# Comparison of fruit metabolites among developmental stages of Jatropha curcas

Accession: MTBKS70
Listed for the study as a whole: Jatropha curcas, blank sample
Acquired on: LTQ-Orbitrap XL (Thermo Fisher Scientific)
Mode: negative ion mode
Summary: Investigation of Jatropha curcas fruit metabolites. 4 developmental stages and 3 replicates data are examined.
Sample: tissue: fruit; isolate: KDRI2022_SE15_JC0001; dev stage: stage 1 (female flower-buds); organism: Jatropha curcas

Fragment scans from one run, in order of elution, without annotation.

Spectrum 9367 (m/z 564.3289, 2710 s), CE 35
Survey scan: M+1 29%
504.133=100

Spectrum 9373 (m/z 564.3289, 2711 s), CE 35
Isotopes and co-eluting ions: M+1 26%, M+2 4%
504.137=100

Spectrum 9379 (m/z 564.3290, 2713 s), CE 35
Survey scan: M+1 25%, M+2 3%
504.129=100

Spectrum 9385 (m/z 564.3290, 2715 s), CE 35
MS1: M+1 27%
504.150=100

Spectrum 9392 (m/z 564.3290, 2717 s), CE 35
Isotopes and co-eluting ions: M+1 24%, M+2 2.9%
504.199=100

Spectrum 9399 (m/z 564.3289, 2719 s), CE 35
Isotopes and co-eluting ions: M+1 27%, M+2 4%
504.188=100

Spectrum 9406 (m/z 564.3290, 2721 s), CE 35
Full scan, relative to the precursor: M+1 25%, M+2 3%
504.162=100

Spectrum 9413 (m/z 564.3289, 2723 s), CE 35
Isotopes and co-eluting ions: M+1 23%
504.124=100

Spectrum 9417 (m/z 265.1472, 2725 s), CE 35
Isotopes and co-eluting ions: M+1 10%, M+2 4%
96.957=100

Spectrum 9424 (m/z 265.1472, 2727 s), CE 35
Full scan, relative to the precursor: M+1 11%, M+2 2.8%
96.954=100

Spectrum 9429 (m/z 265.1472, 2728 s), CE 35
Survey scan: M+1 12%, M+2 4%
96.957=100

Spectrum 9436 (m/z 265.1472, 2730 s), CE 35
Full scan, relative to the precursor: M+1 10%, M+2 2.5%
96.976=100

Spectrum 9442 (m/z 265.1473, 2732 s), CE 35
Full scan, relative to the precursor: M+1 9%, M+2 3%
97.025=100

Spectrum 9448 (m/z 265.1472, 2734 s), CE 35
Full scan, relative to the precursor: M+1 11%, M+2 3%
97.010=100

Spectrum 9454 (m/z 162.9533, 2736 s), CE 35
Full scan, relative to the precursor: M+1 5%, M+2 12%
125.020=83,126.988=100

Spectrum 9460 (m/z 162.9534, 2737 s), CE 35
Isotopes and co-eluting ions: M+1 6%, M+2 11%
119.104=6,125.014=74,127.080=100

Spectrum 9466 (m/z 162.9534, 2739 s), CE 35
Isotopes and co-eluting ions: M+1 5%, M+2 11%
125.030=67,126.962=100

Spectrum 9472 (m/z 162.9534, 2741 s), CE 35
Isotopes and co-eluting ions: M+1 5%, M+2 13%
119.090=12,125.000=89,127.048=100

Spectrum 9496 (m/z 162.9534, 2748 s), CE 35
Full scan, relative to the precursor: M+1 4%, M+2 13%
117.005=5,119.104=16,124.935=100,127.039=90

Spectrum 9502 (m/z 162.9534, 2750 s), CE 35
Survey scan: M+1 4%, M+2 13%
119.037=6,124.907=92,127.009=100

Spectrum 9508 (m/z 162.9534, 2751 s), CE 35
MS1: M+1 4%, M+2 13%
125.050=100,127.032=89,135.052=6

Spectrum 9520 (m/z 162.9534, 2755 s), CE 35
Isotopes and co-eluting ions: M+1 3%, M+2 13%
117.047=4,119.085=7,125.022=100,126.976=86

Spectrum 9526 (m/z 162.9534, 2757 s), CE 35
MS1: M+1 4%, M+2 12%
125.006=80,127.053=100,145.137=6,148.195=3

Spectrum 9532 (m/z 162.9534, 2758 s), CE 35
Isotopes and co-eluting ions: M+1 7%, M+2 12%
119.023=5,125.095=99,127.023=100

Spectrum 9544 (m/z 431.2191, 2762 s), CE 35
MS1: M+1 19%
152.975=100,171.056=7

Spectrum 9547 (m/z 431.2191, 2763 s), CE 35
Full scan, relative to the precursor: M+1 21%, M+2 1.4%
152.975=100,171.043=8

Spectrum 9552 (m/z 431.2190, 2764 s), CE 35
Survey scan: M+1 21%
152.980=100,171.002=7

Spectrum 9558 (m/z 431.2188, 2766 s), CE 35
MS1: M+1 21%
152.993=100,170.982=7

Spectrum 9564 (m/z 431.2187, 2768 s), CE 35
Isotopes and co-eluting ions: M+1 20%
152.989=100,171.054=8

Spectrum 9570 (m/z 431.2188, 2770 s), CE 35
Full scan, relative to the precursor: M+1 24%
152.970=100,170.963=8

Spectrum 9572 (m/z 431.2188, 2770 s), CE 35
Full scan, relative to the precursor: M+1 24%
153.024=100,154.048=16,170.977=9

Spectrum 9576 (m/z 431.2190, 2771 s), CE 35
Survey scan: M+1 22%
152.988=100,171.068=8

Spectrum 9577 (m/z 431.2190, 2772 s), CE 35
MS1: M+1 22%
152.991=100,154.087=15,171.032=7

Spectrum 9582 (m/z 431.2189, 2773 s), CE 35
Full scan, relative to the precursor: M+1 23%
153.000=100,171.079=8

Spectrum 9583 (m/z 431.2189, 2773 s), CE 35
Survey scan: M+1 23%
152.947=100,153.964=16,171.085=8

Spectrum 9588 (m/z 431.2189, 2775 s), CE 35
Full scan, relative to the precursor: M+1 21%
152.957=100,171.010=7

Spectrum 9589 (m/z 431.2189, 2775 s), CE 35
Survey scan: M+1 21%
152.999=100,154.009=18,171.044=8

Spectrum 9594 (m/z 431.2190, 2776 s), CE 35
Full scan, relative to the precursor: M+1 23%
152.972=100,170.964=8

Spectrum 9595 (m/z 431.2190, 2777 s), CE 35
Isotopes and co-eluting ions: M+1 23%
152.977=100,154.090=18,171.017=9

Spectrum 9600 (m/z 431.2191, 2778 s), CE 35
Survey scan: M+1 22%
152.986=100,171.065=8
